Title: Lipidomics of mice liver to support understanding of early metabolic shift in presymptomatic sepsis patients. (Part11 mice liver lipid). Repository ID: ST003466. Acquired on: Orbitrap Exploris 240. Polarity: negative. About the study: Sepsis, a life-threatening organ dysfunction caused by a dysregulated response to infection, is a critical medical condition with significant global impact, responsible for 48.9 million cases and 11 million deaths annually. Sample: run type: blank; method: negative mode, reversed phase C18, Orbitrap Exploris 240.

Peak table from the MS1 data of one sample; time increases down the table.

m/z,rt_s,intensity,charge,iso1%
359.874,1234,3.3e4,-,-
1002.770,1235,5.3e4,-,-
587.827,1235,4.9e4,-,-
460.865,1235,4.4e4,-,-
396.891,1235,3.8e4,-,-
633.822,1235,3.0e4,-,-
293.178,1236,5.0e4,-,-
417.900,1236,3.6e4,-,-
885.782,1236,3.0e4,-,-
679.819,1236,6.9e4,-,-
529.869,1236,6.5e4,-,-
492.821,1236,5.7e4,-,-
449.312,1236,5.3e4,-,-
1012.799,1236,5.3e4,-,-
227.496,1236,3.9e4,-,-
699.814,1236,3.8e4,-,-
651.876,1236,3.3e4,-,-
607.328,1236,3.0e4,-,-
381.868,1237,5.8e4,-,-
365.140,1237,5.0e4,-,-
711.777,1237,3.2e4,-,-
766.783,1238,5.6e4,-,-
449.855,1238,5.2e4,-,-
531.883,1238,4.6e4,-,-
590.902,1238,4.4e4,-,-
783.836,1238,4.2e4,-,-
613.829,1238,3.5e4,-,-
749.805,1238,3.2e4,-,-
828.826,1238,2.9e4,-,-
705.821,1239,3.5e4,-,-
682.823,1239,3.1e4,-,-
779.824,1239,3.8e4,-,-
325.906,1240,7.7e4,-,-
515.131,1240,4.7e4,-,-
207.976,1240,3.2e4,-,-
719.863,1241,4.3e4,-,-
202.073,1241,3.1e4,-,-
563.837,1241,2.9e4,-,-
951.775,1241,5.1e4,-,-
227.967,1241,4.0e4,-,-
665.122,1241,3.8e4,-,-
597.856,1242,6.0e4,-,-
554.891,1242,4.7e4,-,-
207.837,1242,4.7e4,-,-
690.864,1242,4.6e4,-,-
870.803,1242,3.8e4,-,-
583.890,1242,3.5e4,-,-
724.835,1242,3.4e4,-,-
620.844,1242,3.2e4,-,-
960.789,1242,2.9e4,-,-
587.826,1243,5.6e4,-,-
648.901,1243,4.1e4,-,-
355.158,1243,4.0e4,-,-
359.875,1243,4.6e4,-,-
832.757,1243,4.3e4,-,-
417.899,1243,4.0e4,-,-
844.800,1244,7.8e4,-,-
390.880,1244,5.4e4,-,-
381.868,1244,4.5e4,-,-
504.135,1244,4.1e4,-,-
327.921,1244,4.0e4,-,-
569.845,1244,3.7e4,-,-
292.987,1244,3.5e4,-,-
309.174,1244,3.3e4,-,-
447.917,1244,2.9e4,-,-
860.772,1245,5.4e4,-,-
443.897,1245,4.6e4,-,-
714.806,1245,3.5e4,-,-
657.828,1245,3.3e4,-,-
370.886,1245,3.1e4,-,-
814.778,1245,3.1e4,-,-
463.896,1245,4.6e4,-,-
622.877,1245,4.5e4,-,-
293.179,1245,2.8e4,-,-
326.903,1246,7.6e4,-,-
715.848,1246,3.9e4,-,-
205.840,1246,3.6e4,-,-
583.889,1246,3.3e4,-,-
583.118,1246,2.6e4,-,-
621.861,1247,7.9e4,-,-
305.215,1247,4.7e4,-,-
679.851,1247,3.5e4,-,-
746.791,1247,3.4e4,-,-
1012.800,1247,3.1e4,-,-
475.858,1247,3.1e4,-,-
400.925,1247,3.0e4,-,-
589.841,1247,2.7e4,-,-
597.134,1247,5.2e4,-,-
340.203,1247,3.9e4,-,-
783.836,1247,3.4e4,-,-
386.939,1248,3.9e4,-,-
217.866,1248,3.8e4,-,-
438.873,1248,3.0e4,-,-
475.886,1249,7.6e4,-,-
834.771,1249,3.5e4,-,-
765.805,1249,3.0e4,-,-
883.783,1249,4.7e4,-,-
494.245,1249,4.1e4,-,-
803.830,1249,3.6e4,-,-
303.939,1249,3.2e4,-,-
1060.729,1249,2.7e4,-,-
329.085,1250,7.9e4,-,-
522.914,1250,4.3e4,-,-
574.849,1250,3.7e4,-,-
349.912,1250,3.7e4,-,-
750.806,1250,3.5e4,-,-
206.942,1250,3.3e4,-,-
227.967,1250,2.8e4,-,-
347.003,1250,2.7e4,-,-
720.790,1251,7.9e4,-,-
790.773,1251,4.7e4,-,-
478.923,1251,2.8e4,-,-
407.187,1251,6.9e4,-,-
452.884,1251,5.3e4,-,-
554.889,1251,4.6e4,-,-
322.904,1251,4.4e4,-,-
383.865,1251,4.3e4,-,-
843.817,1251,3.6e4,-,-
247.890,1251,3.1e4,-,-
939.805,1251,2.7e4,-,-
666.059,1251,2.6e4,-,-
735.844,1252,5.3e4,-,-
460.865,1252,4.5e4,-,-
486.903,1252,3.9e4,-,-
637.833,1252,3.9e4,-,-
1064.810,1252,3.6e4,-,-
204.940,1253,7.2e4,-,-
384.897,1253,6.0e4,-,-
583.118,1253,3.4e4,-,-
665.121,1253,3.0e4,-,-
777.821,1253,2.7e4,-,-
543.874,1253,6.6e4,-,-
263.889,1253,4.9e4,-,-
546.931,1253,4.8e4,-,-
359.875,1253,4.7e4,-,-
531.883,1253,4.4e4,-,-
451.851,1253,4.0e4,-,-
631.823,1253,3.7e4,-,-
518.823,1253,3.2e4,-,-
701.809,1253,3.2e4,-,-
830.761,1254,5.5e4,-,-
516.826,1254,4.6e4,-,-
340.899,1254,3.2e4,-,-
394.174,1254,3.0e4,-,-
489.213,1254,2.7e4,-,-
699.812,1255,3.8e4,-,-
344.135,1255,3.7e4,-,-
365.140,1255,3.3e4,-,-
520.872,1255,5.8e4,-,-
427.862,1255,3.8e4,-,-
205.840,1255,3.8e4,-,-
519.838,1255,3.8e4,-,-
635.893,1255,2.7e4,-,-
376.952,1256,7.0e4,-,-
648.901,1256,4.1e4,-,-
444.939,1257,8.1e4,-,-
789.791,1257,7.0e4,-,-
286.861,1257,4.6e4,-,-
203.941,1257,3.8e4,-,-
202.940,1257,5.5e4,-,-
792.786,1257,3.9e4,-,-
722.786,1258,6.1e4,-,-
846.736,1258,3.4e4,-,-
856.766,1259,8.7e4,-,-
611.861,1259,6.3e4,-,-
926.749,1259,3.7e4,-,-
842.787,1259,8.0e4,-,-
553.874,1259,7.5e4,-,-
558.872,1259,7.3e4,-,-
488.887,1259,6.5e4,-,-
528.852,1259,6.5e4,-,-
311.944,1259,5.9e4,-,-
775.831,1260,8.6e4,-,-
825.821,1260,8.6e4,-,-
929.840,1260,8.2e4,-,-
596.840,1260,7.9e4,-,-
420.899,1260,7.9e4,-,-
384.919,1260,7.6e4,-,-
216.937,1260,6.8e4,-,-
284.924,1260,6.7e4,-,-
1112.743,1260,8.0e4,-,-
1049.770,1260,7.1e4,-,-
612.896,1260,7.0e4,-,-
322.893,1260,5.1e4,-,-
830.825,1261,8.6e4,-,-
742.851,1261,7.6e4,-,-
1032.784,1261,6.9e4,-,-
992.740,1261,6.6e4,-,-
682.883,1261,6.0e4,-,-
614.895,1262,7.8e4,-,-
484.870,1262,7.2e4,-,-
538.883,1262,6.3e4,-,-
804.822,1262,6.2e4,-,-
1184.743,1262,8.5e4,-,-
606.872,1262,8.3e4,-,-
766.849,1262,8.2e4,-,-
432.926,1262,8.0e4,-,-
868.791,1262,7.8e4,-,-
1046.753,1262,7.2e4,-,-
227.495,1262,6.5e4,-,-
